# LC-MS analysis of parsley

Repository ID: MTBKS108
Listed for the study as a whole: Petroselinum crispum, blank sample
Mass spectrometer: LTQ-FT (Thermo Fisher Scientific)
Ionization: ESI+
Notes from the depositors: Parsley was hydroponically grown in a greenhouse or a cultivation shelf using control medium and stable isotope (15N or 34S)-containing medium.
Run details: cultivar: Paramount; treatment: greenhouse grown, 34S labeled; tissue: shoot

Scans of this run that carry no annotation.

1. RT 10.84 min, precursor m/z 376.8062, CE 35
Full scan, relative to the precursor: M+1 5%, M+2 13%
strong (>30%): 292.722
medium (5-30%): 290.819 359.353
weak (<5%): 279.109 330.360 358.160 262.047 225.137 193.019

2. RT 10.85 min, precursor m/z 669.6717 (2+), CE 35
strong (>30%): 585.841 584.669 1048.171
medium (5-30%): 501.633 498.628 1131.855 504.678 290.876 632.298 706.527

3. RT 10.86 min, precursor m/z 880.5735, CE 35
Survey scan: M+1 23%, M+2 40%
strong (>30%): 796.318 544.548 711.838 712.532 542.378 795.661 628.061
medium (5-30%): 710.350 628.688 626.425

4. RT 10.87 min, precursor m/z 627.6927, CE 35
strong (>30%): 543.454 542.433
medium (5-30%): 459.353
weak (<5%): 539.570

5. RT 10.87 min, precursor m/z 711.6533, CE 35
strong (>30%): 543.550 542.568 627.562
medium (5-30%): 459.508 626.755 458.393 291.066
weak (<5%): 291.889 207.869 541.499

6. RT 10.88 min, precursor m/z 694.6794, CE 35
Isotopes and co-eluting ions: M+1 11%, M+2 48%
strong (>30%): 526.465 542.476 610.555
medium (5-30%): 458.524 442.688 290.867 442.042
weak (<5%): 609.817 358.889

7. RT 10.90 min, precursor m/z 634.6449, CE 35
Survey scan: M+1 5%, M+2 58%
strong (>30%): 550.404 466.533
medium (5-30%): 382.794
weak (<5%): 548.538

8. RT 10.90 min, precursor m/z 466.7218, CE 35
strong (>30%): 382.653
weak (<5%): 380.717

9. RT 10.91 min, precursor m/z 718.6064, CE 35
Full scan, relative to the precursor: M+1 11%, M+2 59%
strong (>30%): 634.359
medium (5-30%): 550.484
weak (<5%): 632.480

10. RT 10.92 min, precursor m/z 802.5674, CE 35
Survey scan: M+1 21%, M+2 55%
strong (>30%): 718.336 634.548
medium (5-30%): 760.520
weak (<5%): 550.375 633.925

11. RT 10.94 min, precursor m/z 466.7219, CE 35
strong (>30%): 382.768
weak (<5%): 380.796

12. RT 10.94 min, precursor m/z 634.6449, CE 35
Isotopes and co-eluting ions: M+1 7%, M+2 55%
strong (>30%): 550.433 466.570
medium (5-30%): 382.808
weak (<5%): 548.498

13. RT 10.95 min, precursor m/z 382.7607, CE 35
strong (>30%): 298.740
weak (<5%): 296.748

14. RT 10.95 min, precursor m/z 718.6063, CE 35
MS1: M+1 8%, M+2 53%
strong (>30%): 634.438
medium (5-30%): 550.456
weak (<5%): 632.373 466.506 676.523

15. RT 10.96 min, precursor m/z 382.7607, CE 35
strong (>30%): 298.740
weak (<5%): 296.905

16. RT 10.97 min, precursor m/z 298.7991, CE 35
strong (>30%): 214.800
weak (<5%): 212.890

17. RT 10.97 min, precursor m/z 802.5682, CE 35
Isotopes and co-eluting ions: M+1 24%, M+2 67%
strong (>30%): 718.366
medium (5-30%): 634.467
weak (<5%): 716.460 760.543 550.610

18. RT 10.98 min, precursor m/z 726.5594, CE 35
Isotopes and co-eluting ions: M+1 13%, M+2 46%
strong (>30%): 642.452
medium (5-30%): 558.738 684.565 683.408 640.486
weak (<5%): 558.116

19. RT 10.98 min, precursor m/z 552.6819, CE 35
strong (>30%): 468.494
medium (5-30%): 382.707
weak (<5%): 290.872

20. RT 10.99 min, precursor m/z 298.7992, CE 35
strong (>30%): 214.813
weak (<5%): 212.843

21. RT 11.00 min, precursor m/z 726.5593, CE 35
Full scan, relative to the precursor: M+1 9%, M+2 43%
strong (>30%): 642.539
medium (5-30%): 641.914 558.700 683.560 684.610 640.449
weak (<5%): 550.559

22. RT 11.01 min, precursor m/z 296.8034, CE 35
strong (>30%): 212.775

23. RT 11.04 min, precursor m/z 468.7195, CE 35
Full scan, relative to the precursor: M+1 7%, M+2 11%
strong (>30%): 384.690
medium (5-30%): 382.762

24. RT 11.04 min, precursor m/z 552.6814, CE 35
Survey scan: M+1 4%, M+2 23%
strong (>30%): 468.467
medium (5-30%): 384.679 382.783

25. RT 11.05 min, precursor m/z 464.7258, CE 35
strong (>30%): 380.797

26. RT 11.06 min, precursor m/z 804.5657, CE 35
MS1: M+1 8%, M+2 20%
strong (>30%): 720.321 636.378
medium (5-30%): 634.543 718.306
weak (<5%): 552.473 762.440 550.466

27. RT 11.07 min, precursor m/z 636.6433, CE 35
strong (>30%): 552.490
medium (5-30%): 468.535 550.451
weak (<5%): 384.754 382.742 467.925

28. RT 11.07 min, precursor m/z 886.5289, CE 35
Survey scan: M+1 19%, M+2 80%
strong (>30%): 802.146 718.387
medium (5-30%): 634.517
weak (<5%): 800.203 716.355 550.416 844.217

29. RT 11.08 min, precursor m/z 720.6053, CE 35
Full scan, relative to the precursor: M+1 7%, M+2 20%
strong (>30%): 636.332
medium (5-30%): 634.448 552.562
weak (<5%): 550.487 551.861

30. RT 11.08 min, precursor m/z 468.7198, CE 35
strong (>30%): 384.791
medium (5-30%): 382.783
